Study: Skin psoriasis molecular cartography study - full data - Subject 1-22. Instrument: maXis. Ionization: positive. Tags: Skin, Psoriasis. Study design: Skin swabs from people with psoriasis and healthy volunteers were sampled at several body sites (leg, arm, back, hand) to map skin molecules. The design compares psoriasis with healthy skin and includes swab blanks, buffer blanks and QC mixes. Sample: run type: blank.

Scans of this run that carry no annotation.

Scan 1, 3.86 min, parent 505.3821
170.0295	0.22
295.3046	0.11
337.1308	0.10
349.2292	0.10
364.7691	0.03
378.8309	0.07
502.3862	0.06
503.3667	0.12
503.4086	0.11
505.3870	1.00

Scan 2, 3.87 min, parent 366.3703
86.0572	0.06
137.1278	0.14
151.1024	0.06
168.0349	0.24
175.1328	0.07
239.2475	0.06
249.2510	0.08
249.9961	0.05
250.9137	0.06
254.2511	0.06
279.1577	0.05
325.2932	0.10
326.0202	0.10
331.3461	0.06
350.3439	0.08
364.1918	0.08
366.3737	1.00

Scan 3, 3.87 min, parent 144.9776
103.9551	0.08
104.0475	0.04
121.9659	1.00
123.9667	0.08
131.9623	0.40

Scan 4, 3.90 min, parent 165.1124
124.0846	0.30
125.0763	0.08
148.0864	0.02
165.1112	1.00

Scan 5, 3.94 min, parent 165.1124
107.0542	0.06
124.0475	0.05
124.0879	0.21
125.0762	0.05
165.1134	1.00

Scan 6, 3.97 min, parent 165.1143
122.0746	0.03
124.0490	0.03
124.0862	0.08
124.1128	0.02
125.0818	0.04
148.0844	0.13
165.1137	1.00

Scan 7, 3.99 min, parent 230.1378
107.0626	0.13
138.9689	0.06
174.0911	0.02
184.8884	0.11
189.1099	0.05
211.1290	0.11
213.1135	0.06
230.1398	1.00

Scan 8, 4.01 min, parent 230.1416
148.0828	0.08
189.1103	0.06
230.1396	1.00

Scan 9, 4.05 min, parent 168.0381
82.0249	0.44
109.0761	0.29
168.0364	1.00

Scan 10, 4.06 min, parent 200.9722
132.9589	0.09
143.8889	0.04
143.9779	0.11
156.9784	0.29
171.9719	0.18
177.9559	0.24
178.9584	0.11
182.9568	0.08
200.9731	1.00

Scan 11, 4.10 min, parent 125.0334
83.0595	0.52
97.0801	0.37
125.0311	1.00

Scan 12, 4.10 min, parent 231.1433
104.0108	0.40
138.0799	0.45
148.0859	0.41
173.0742	0.52
184.2166	0.32
189.1171	1.00
